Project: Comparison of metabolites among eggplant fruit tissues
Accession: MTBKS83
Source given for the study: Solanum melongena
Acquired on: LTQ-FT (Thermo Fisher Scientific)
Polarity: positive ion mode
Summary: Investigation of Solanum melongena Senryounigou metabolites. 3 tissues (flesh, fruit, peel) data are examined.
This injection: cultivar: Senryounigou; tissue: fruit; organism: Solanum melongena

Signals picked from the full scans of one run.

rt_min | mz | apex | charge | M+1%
35.48 | 357.268 | 2.2e3 | - | -
35.48 | 376.019 | 2.0e3 | - | -
35.48 | 485.255 | 1.4e3 | - | -
35.52 | 1124.711 | 1.9e3 | - | -
35.52 | 1119.819 | 1.8e3 | - | -
35.52 | 1139.700 | 1.7e3 | 1 | 61
35.52 | 382.029 | 1.4e3 | - | -
35.52 | 1142.659 | 1.4e3 | - | -
35.52 | 717.561 | 1.4e3 | - | -
35.52 | 610.234 | 8.5e2 | - | -
35.52 | 1103.753 | 8.3e2 | - | -
35.52 | 357.274 | 7.5e2 | - | -
35.52 | 715.470 | 6.1e2 | - | -
35.57 | 376.053 | 1.0e3 | - | -
35.57 | 1124.737 | 8.4e2 | - | -
35.61 | 541.281 | 2.4e3 | - | -
35.61 | 715.504 | 2.0e3 | - | -
35.61 | 559.353 | 1.3e3 | - | -
35.61 | 610.298 | 1.1e3 | - | -
35.61 | 716.579 | 9.1e2 | - | -
35.61 | 405.197 | 8.6e2 | - | -
35.65 | 476.261 | 3.1e3 | - | -
35.65 | 476.246 | 1.9e3 | - | -
35.65 | 714.469 | 1.3e3 | - | -
35.65 | 1124.510 | 9.0e2 | - | -
35.65 | 379.030 | 8.2e2 | - | -
35.69 | 476.287 | 3.5e3 | - | -
35.69 | 476.294 | 2.8e3 | - | -
35.69 | 1123.589 | 9.1e2 | - | -
35.69 | 380.013 | 5.1e2 | - | -
35.73 | 571.472 | 1.2e3 | - | -
35.73 | 377.045 | 7.9e2 | - | -
35.77 | 378.015 | 1.9e3 | - | -
35.77 | 715.608 | 1.1e3 | - | -
35.77 | 1120.689 | 9.2e2 | - | -
35.77 | 469.339 | 6.3e2 | - | -
35.82 | 1102.616 | 1.6e3 | - | -
35.82 | 611.287 | 1.3e3 | - | -
35.82 | 117.589 | 8.3e2 | - | -
35.86 | 696.384 | 3.3e3 | - | -
35.86 | 679.359 | 3.1e3 | - | -
35.86 | 679.408 | 2.8e3 | 1 | 44
35.86 | 679.423 | 2.8e3 | - | -
35.86 | 1142.660 | 1.3e3 | - | -
35.86 | 1132.562 | 8.2e2 | - | -
35.91 | 696.434 | 2.6e3 | - | -
35.95 | 625.249 | 9.9e2 | - | -
35.95 | 1429.104 | 6.8e2 | - | -
35.99 | 378.029 | 1.6e3 | - | -
35.99 | 249.206 | 1.2e3 | - | -
35.99 | 357.277 | 1.0e3 | - | -
36.04 | 714.587 | 3.4e3 | - | -
36.04 | 1133.794 | 1.1e3 | - | -
36.04 | 1139.554 | 1.0e3 | - | -
36.04 | 376.009 | 7.5e2 | - | -
36.09 | 1119.781 | 1.9e3 | - | -
36.09 | 810.391 | 1.6e3 | - | -
36.09 | 1118.551 | 1.4e3 | - | -
36.09 | 559.855 | 9.5e2 | - | -
36.09 | 1118.899 | 9.4e2 | - | -
36.13 | 376.019 | 2.0e3 | - | -
36.13 | 761.518 | 1.2e3 | - | -
36.13 | 1124.784 | 7.2e2 | - | -
36.13 | 540.928 | 6.1e2 | - | -
36.13 | 715.472 | 5.3e2 | - | -
36.18 | 1140.706 | 1.3e3 | - | -
36.18 | 1103.755 | 8.3e2 | - | -
36.18 | 1125.717 | 7.3e2 | - | -
36.22 | 377.041 | 2.1e3 | - | -
36.22 | 1120.755 | 1.5e3 | - | -
36.22 | 379.031 | 9.0e2 | - | -
36.22 | 1119.603 | 8.3e2 | - | -
36.22 | 1140.742 | 6.8e2 | - | -
36.22 | 810.986 | 6.2e2 | - | -
36.27 | 608.273 | 1.2e3 | - | -
36.27 | 610.298 | 8.7e2 | - | -
36.27 | 189.014 | 7.3e2 | - | -
36.27 | 378.011 | 7.1e2 | - | -
36.27 | 811.464 | 6.0e2 | - | -
36.27 | 1103.632 | 5.0e2 | - | -
36.31 | 702.507 | 2.1e3 | - | -
36.31 | 377.030 | 8.7e2 | - | -
36.31 | 357.251 | 7.7e2 | - | -
36.31 | 1132.651 | 7.3e2 | - | -
36.36 | 376.019 | 2.0e3 | - | -
36.36 | 304.644 | 5.3e2 | - | -
36.41 | 850.544 | 1.1e3 | - | -
36.41 | 717.561 | 9.9e2 | - | -
36.41 | 189.015 | 7.2e2 | - | -
36.41 | 1101.502 | 5.0e2 | - | -
36.45 | 304.634 | 1.7e3 | - | -
36.45 | 1121.734 | 1.2e3 | - | -
36.45 | 810.828 | 1.2e3 | - | -
36.45 | 357.774 | 8.1e2 | - | -
36.45 | 551.332 | 6.4e2 | - | -
36.50 | 380.022 | 1.2e3 | - | -
36.50 | 357.285 | 6.4e2 | - | -
36.54 | 716.524 | 1.4e3 | - | -
36.59 | 378.016 | 2.3e3 | - | -
36.59 | 680.336 | 1.7e3 | - | -
36.59 | 696.541 | 1.3e3 | - | -
36.59 | 469.339 | 8.4e2 | - | -
36.59 | 1132.793 | 7.9e2 | - | -
36.59 | 376.009 | 5.4e2 | - | -
36.63 | 696.417 | 3.0e3 | - | -
36.63 | 679.392 | 2.1e3 | - | -
36.63 | 571.473 | 1.6e3 | - | -
36.63 | 1104.706 | 1.2e3 | - | -
36.63 | 1132.707 | 1.2e3 | - | -
36.63 | 610.234 | 9.7e2 | - | -
36.63 | 714.441 | 8.7e2 | - | -
36.63 | 723.495 | 8.1e2 | - | -
36.63 | 376.060 | 8.1e2 | - | -
36.63 | 811.349 | 7.8e2 | - | -
36.63 | 376.054 | 7.6e2 | - | -
36.63 | 610.268 | 7.1e2 | - | -
36.63 | 1120.818 | 7.1e2 | - | -
36.63 | 811.396 | 7.0e2 | - | -
36.63 | 551.834 | 5.3e2 | - | -
36.63 | 235.189 | 5.1e2 | - | -
36.68 | 378.050 | 9.9e2 | - | -
36.68 | 405.448 | 6.0e2 | - | -
36.73 | 377.043 | 1.2e3 | - | -
36.77 | 728.523 | 1.3e3 | - | -
36.82 | 679.333 | 2.6e3 | - | -
36.82 | 1123.708 | 2.5e3 | - | -
36.82 | 726.508 | 2.0e3 | - | -
36.82 | 696.359 | 2.0e3 | - | -
36.82 | 714.469 | 1.0e3 | - | -
36.82 | 1133.793 | 8.2e2 | - | -
36.86 | 540.948 | 3.1e3 | - | -
36.86 | 548.371 | 1.7e3 | - | -
36.86 | 1101.532 | 1.4e3 | - | -
36.86 | 1123.734 | 1.3e3 | 1 | 68
36.86 | 391.286 | 9.9e2 | - | -
36.86 | 738.548 | 6.3e2 | - | -
36.91 | 470.357 | 1.6e3 | - | -
36.91 | 757.558 | 1.5e3 | - | -
36.91 | 1123.552 | 1.2e3 | - | -
36.91 | 810.895 | 1.1e3 | - | -
36.91 | 526.315 | 8.1e2 | - | -
36.91 | 625.250 | 7.6e2 | - | -
36.91 | 811.445 | 6.7e2 | - | -
36.95 | 760.512 | 1.4e3 | - | -
36.95 | 608.273 | 1.1e3 | - | -
36.95 | 738.471 | 9.4e2 | - | -
36.95 | 610.246 | 9.1e2 | - | -
36.95 | 609.321 | 8.2e2 | - | -
37.00 | 626.280 | 1.4e3 | - | -
37.00 | 607.265 | 1.1e3 | - | -
37.05 | 1123.593 | 1.3e3 | - | -
37.05 | 724.493 | 1.1e3 | - | -
37.05 | 833.473 | 8.5e2 | - | -
37.05 | 625.290 | 7.6e2 | - | -
37.12 | 378.015 | 2.0e3 | - | -
37.12 | 686.484 | 1.8e3 | - | -
37.16 | 551.854 | 1.8e3 | - | -
37.16 | 172.775 | 1.7e3 | - | -
37.16 | 172.770 | 1.2e3 | - | -
37.16 | 1102.643 | 8.4e2 | - | -
37.19 | 518.364 | 3.1e3 | 1 | 41
37.19 | 172.775 | 2.7e3 | - | -
37.19 | 518.389 | 1.6e3 | - | -
37.19 | 172.774 | 1.4e3 | - | -
37.19 | 249.206 | 1.4e3 | - | -
37.19 | 518.398 | 1.3e3 | - | -
37.19 | 833.550 | 8.4e2 | - | -
37.23 | 259.165 | 3.3e3 | - | -
37.23 | 259.152 | 3.2e3 | 2 | 28
37.23 | 259.170 | 2.8e3 | - | -
37.23 | 259.154 | 2.5e3 | 2 | 36
37.23 | 172.772 | 2.3e3 | - | -
37.23 | 259.172 | 2.2e3 | - | -
37.23 | 1126.596 | 2.2e3 | 1 | 64
37.23 | 172.771 | 2.2e3 | - | -
37.23 | 333.283 | 1.9e3 | - | -
37.23 | 1140.617 | 1.6e3 | - | -
37.23 | 378.051 | 1.2e3 | - | -
37.23 | 332.272 | 1.1e3 | - | -
37.23 | 743.449 | 8.0e2 | - | -
37.26 | 259.149 | 2.4e3 | 2 | 42
37.26 | 1118.599 | 1.7e3 | - | -
37.26 | 172.776 | 1.5e3 | - | -
37.26 | 518.406 | 1.3e3 | - | -
37.26 | 810.394 | 1.3e3 | 2 | 92
37.26 | 1119.554 | 1.1e3 | - | -
37.26 | 259.141 | 8.5e2 | - | -
37.26 | 738.545 | 7.5e2 | - | -
37.29 | 1139.700 | 2.2e3 | - | -
37.33 | 1142.655 | 1.3e3 | - | -
37.33 | 235.170 | 1.1e3 | - | -
37.33 | 743.509 | 8.6e2 | - | -
37.33 | 235.189 | 8.5e2 | - | -
37.37 | 710.485 | 2.2e3 | - | -
37.37 | 380.023 | 1.3e3 | - | -
37.37 | 738.470 | 1.2e3 | 1 | 65
37.40 | 995.610 | 2.0e3 | - | -
37.40 | 707.465 | 1.5e3 | - | -
37.44 | 1119.693 | 3.0e3 | - | -
37.44 | 1124.709 | 2.2e3 | - | -
